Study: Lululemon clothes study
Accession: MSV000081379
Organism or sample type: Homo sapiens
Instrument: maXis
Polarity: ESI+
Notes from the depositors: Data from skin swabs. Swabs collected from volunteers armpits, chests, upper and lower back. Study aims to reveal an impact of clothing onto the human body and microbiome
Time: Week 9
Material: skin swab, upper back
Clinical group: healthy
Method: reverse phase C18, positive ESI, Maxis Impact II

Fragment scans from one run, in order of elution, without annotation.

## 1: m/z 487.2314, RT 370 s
high at m/z 487.2339.
mid at m/z 99.0352 125.0653 142.9352 161.1372 166.0737 193.0277 259.1741 261.1077 267.1730 315.2253 367.2805 383.2266 405.2971 407.3341 423.2711 445.3210 478.2420.

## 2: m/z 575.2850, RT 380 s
high at m/z 575.2814.
mid at m/z 455.3316 495.3973 573.3491.
low at m/z 133.0823 141.1312 173.0880 209.1187 277.1412 283.2099 301.2739 327.2076 331.1805 341.2035 368.1688 441.2991 483.2670 573.4271.

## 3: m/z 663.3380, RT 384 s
high at m/z 663.3372.
mid at m/z 543.3887.
low at m/z 123.0775 133.0896 179.1077 227.1340 233.0731 233.2069 239.0935 319.2332 320.0229 544.3889 562.4154 565.2147 583.4398 584.4492 661.3851 661.4599.

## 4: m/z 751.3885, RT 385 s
high at m/z 751.3871.
mid at m/z 235.2065 249.1116 301.2129 557.8161 631.4366 632.4431 650.4525.
low at m/z 79.0531 321.1716 328.2842 370.2430 395.2366 460.2789 467.2436 561.3917 591.3230 652.4668.

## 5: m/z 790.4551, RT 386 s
high at m/z 693.4783 694.4858.
mid at m/z 133.0780 135.0888 143.1089 161.0865 165.1304 233.0716 282.1754 311.2598 319.1939 351.2044 474.2822 477.2925 612.3002 693.5726 695.4843 787.5135.

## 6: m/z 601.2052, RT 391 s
high at m/z 601.2032.
mid at m/z 105.0737 119.0893 126.0647 133.0869 177.1084 189.0991 212.2042 233.0785 265.1643 303.2620 313.2580 375.2549 381.0939 415.2500 439.3805 479.1715 598.3618.

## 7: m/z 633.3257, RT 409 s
high at m/z 633.3227.
mid at m/z 513.3760 553.3638 585.8730.
low at m/z 109.1005 113.0948 195.0553 203.1875 240.1834 325.1920 335.1464 347.2260 361.2563 364.2322 371.0941 402.2473 553.4307 631.4152.

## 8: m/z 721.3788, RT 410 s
high at m/z 721.3774.
mid at m/z 239.0847 419.3444 601.4223 602.4303.
low at m/z 163.1124 165.0920 183.1049 273.1431 275.1181 303.1967 303.9774 309.1238 455.2809 584.3510 695.4784 696.9287 719.4807.

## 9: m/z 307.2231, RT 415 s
high at m/z 97.1063 107.0716 307.2229.
mid at m/z 249.2456 255.0228 258.8694 259.0713 267.1891 268.2415 272.1895 277.1832 277.2198 289.1427 291.1985.
low at m/z 208.0334 258.0114.

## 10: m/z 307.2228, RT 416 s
high at m/z 307.2243.
mid at m/z 91.0552 207.0290 221.8887 241.1564 249.2547 277.2218 305.1518.

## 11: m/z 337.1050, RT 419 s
high at m/z 337.1064.
mid at m/z 137.0914 187.1519 196.1165 207.1783 211.1963 243.0996 294.2171 300.8847 303.1794 319.1050 335.2476.
low at m/z 198.7917.

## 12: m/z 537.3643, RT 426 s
high at m/z 457.3469 458.3485.
mid at m/z 133.0836 153.0752 164.1134 166.9394 285.2966 303.1134 343.1893 353.2156 459.3692 463.2787 472.7698 488.6758 504.3351 525.2407 532.3205 535.3993.

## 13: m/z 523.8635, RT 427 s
high at m/z 85.1016 89.0610 127.1495 133.0844 133.1032 144.0734 207.0206 208.0563 222.1381 254.1521 275.0751 276.1529 358.1427 395.7158 447.2589 471.3203 483.2036 515.8221.

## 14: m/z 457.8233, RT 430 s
high at m/z 85.0943 89.0605 113.1309 133.0877 150.1133 177.1169 188.0986 217.1005 241.2588 285.2821 287.2934 289.1685 345.1698 351.2011 377.2346 413.3185 449.3075 456.1866.

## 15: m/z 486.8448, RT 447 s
high at m/z 133.0871 144.0825 188.0976 239.1537 337.2497 373.2353 374.2198 407.9309 478.8269 485.2612.
mid at m/z 112.1143 117.0914 343.3184 378.2136 437.2359 471.3376 482.2565 483.3285.

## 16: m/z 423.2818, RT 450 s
high at m/z 423.2824.
mid at m/z 80.9464 100.1219 133.0923 143.9579 317.1613 333.1872 338.1749 338.8931 347.1585 369.2809 377.2181 413.2971 420.7934 421.2581.
low at m/z 261.0071 393.1165 420.9271.

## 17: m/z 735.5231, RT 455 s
high at m/z 735.5214.
low at m/z 184.0751 233.0125 265.8526 284.9553 306.3079 316.0421 331.1769 337.1216 346.2025 361.0276 369.2242 418.3699 647.4678 714.5450 732.5311 733.5949 733.8322.

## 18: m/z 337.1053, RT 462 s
high at m/z 337.1062.
mid at m/z 97.1004 127.1426 239.1012 294.8765 315.0056 317.1760 319.2186.
low at m/z 196.9986.

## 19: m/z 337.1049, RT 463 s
high at m/z 337.1029.
mid at m/z 117.0898 123.1174 125.0941 171.1233 266.2456 295.3246 335.2192.
low at m/z 335.2593.

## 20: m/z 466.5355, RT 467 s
high at m/z 466.5340.
mid at m/z 261.1172 267.1598 291.2188 302.8224 313.1354 314.0170 359.2592 370.2048 389.2025 394.1962 423.7808 427.7256 450.4033 451.3632.
low at m/z 135.8305 383.2926 454.8902.

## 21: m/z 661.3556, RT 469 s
high at m/z 661.3572.
mid at m/z 101.0988 117.0912 378.1786 407.3036 541.4158.
low at m/z 214.0186 261.1041 332.2107 416.6935 455.2680 459.6765 471.3591 492.3498 515.3924 529.2739 573.3038 633.6178.

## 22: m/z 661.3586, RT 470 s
high at m/z 661.3535.
mid at m/z 99.0788 118.0899 184.0754 248.9284 364.1834 392.3010 430.2627 447.3027 471.8659 494.5625 495.3733 541.4034 544.5157 557.4044 571.1785 603.3995 658.4942.

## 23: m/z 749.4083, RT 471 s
high at m/z 629.4561 749.4121.
mid at m/z 90.0473 175.0089 268.7966 284.8147 303.1277 330.9167 337.1076 466.3148 466.5213 476.9583 519.2524 537.0459 645.4083 647.4664 648.4221 728.5590.

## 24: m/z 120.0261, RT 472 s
high at m/z 99.4002 99.5123 100.5117 108.5181 109.5164.
mid at m/z 97.0123 98.0074 100.0147 117.5280.

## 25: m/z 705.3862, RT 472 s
high at m/z 705.3870.
mid at m/z 585.4432 586.4337.
low at m/z 241.1107 243.1249 261.1111 305.1039 317.2477 323.2885 349.1889 356.0885 415.2525 493.4960 509.1868 525.8535 585.3777 603.4191 618.3428.

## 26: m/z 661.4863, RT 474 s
high at m/z 541.3994 661.4910.
mid at m/z 117.0891 131.0984 136.1070 157.1254 175.1275 198.1131 237.1289 291.2294 331.2088 357.7777 358.0565 380.2697 487.3129 505.3293 545.3573 557.4078.

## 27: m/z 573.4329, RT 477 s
high at m/z 573.4352.
mid at m/z 179.1185 231.1770 233.0733 265.1387 283.1797 320.9537 330.9595 493.4151 533.6489 553.4595 571.4011.
low at m/z 289.1424 316.7505 361.1865 422.8790 536.2144 545.0771.

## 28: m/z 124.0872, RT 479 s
high at m/z 123.0906 124.0383 124.0856.
mid at m/z 123.6284.

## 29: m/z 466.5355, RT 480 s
high at m/z 466.5360.
low at m/z 214.2430 242.2828 334.8365 349.0095 413.7311 427.7293 451.3543 452.3618 452.4889 462.2546 463.4629.

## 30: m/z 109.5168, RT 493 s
high at m/z 108.5184.
mid at m/z 109.0733.

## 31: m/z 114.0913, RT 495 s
high at m/z 114.0926.
mid at m/z 113.8438.

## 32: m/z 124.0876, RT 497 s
high at m/z 124.0870.
mid at m/z 83.0601.

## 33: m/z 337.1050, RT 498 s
high at m/z 337.1067.
mid at m/z 234.0658 277.1469.
low at m/z 125.0163 301.0956.

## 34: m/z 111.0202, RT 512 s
high at m/z 100.0105 108.0650.

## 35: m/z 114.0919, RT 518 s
high at m/z 114.0914.
mid at m/z 86.0982.

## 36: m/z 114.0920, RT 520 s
high at m/z 114.0917.
mid at m/z 95.0624.

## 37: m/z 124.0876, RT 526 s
high at m/z 124.0870.
mid at m/z 123.0917.
low at m/z 124.0377 124.1078 124.1293.

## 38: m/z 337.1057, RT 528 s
high at m/z 337.1055.
mid at m/z 198.1969 335.1883.
low at m/z 335.0154 335.2524.

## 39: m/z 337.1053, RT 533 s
high at m/z 337.1042.
mid at m/z 124.0562 154.9833 167.0657 304.3109 316.0708 335.1792.
low at m/z 219.0533.

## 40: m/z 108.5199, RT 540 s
high at m/z 108.0586.

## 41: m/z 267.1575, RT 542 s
high at m/z 267.1545.
mid at m/z 114.8832 174.1590 208.1715.

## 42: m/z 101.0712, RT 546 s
high at m/z 101.0711.
mid at m/z 76.7542.

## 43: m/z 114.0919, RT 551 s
high at m/z 114.0912.
mid at m/z 97.0593.

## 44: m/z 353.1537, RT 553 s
high at m/z 353.1566.
mid at m/z 103.0766 173.1533 176.1350 239.1255 291.1570 310.3043 335.9484 351.1366 351.1683.
low at m/z 115.1091 185.8923 351.2112.

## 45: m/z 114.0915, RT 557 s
high at m/z 114.0920.
mid at m/z 113.0738 114.1245.
low at m/z 114.0266.

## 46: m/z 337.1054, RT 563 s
high at m/z 337.1018.
mid at m/z 125.0249 163.0943 219.2150.
low at m/z 198.8532.

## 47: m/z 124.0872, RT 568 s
high at m/z 124.0885.
low at m/z 82.0221.

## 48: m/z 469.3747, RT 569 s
high at m/z 469.3809.
mid at m/z 104.9746 177.1264 385.9823 466.5565 467.2429.
low at m/z 79.0076 220.8178 251.1341 287.1754 289.1819 400.7617 455.2755 467.3932.

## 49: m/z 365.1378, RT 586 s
high at m/z 365.1356.
mid at m/z 80.9503 307.1772 318.2025 323.2169 348.2443 349.2596 363.2948.
low at m/z 193.1219 243.0969 327.1924 363.2189.

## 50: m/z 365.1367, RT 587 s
high at m/z 365.1381.
mid at m/z 112.0786 156.1111 196.8704 208.8876 241.1168 243.1061 260.1336 298.1382 309.1592 335.1032 349.2110 363.2529.
low at m/z 259.0363 347.1858 363.1694.

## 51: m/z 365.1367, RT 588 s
high at m/z 365.1360.
mid at m/z 80.9520 151.1032 349.2146 363.2224.
low at m/z 307.1804 318.0531 344.9924.

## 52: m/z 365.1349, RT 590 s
high at m/z 363.2260 365.1323.
mid at m/z 83.0583 196.0636 196.8647 206.8718 206.8947 249.1450 308.2213 319.0482 322.1862 328.0499.
low at m/z 350.3579.

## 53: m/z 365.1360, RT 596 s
high at m/z 365.1352.
mid at m/z 80.9464 90.9773 98.0998 117.0919 132.9882 148.9369 226.9182 234.1172 296.9112 299.0219 304.9673 315.1044 318.8485 320.8537 320.9999 363.1988 363.2520.

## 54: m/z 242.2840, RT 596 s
high at m/z 93.0461 117.9663 174.1270 225.0591.

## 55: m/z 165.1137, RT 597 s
high at m/z 83.0744 165.1104.
mid at m/z 124.0803 125.0854 147.0882 149.1046.
low at m/z 148.9684.

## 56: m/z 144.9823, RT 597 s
high at m/z 121.9674 144.9811.
mid at m/z 103.9553 105.9554.
low at m/z 113.0714 121.9419 122.9692 123.8896 123.9362 123.9698 131.9632 136.1647.

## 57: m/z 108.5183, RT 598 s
high at m/z 98.0131.
mid at m/z 77.9994 90.9468 92.0039 95.0118 97.0080 97.9538 98.9615 100.0143 101.0126.

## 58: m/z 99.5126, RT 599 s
high at m/z 78.9999 84.9453 88.0045 97.0077 98.0050.
mid at m/z 89.0031.

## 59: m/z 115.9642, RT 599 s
high at m/z 115.9648.
mid at m/z 74.9346 92.9231 97.9547.
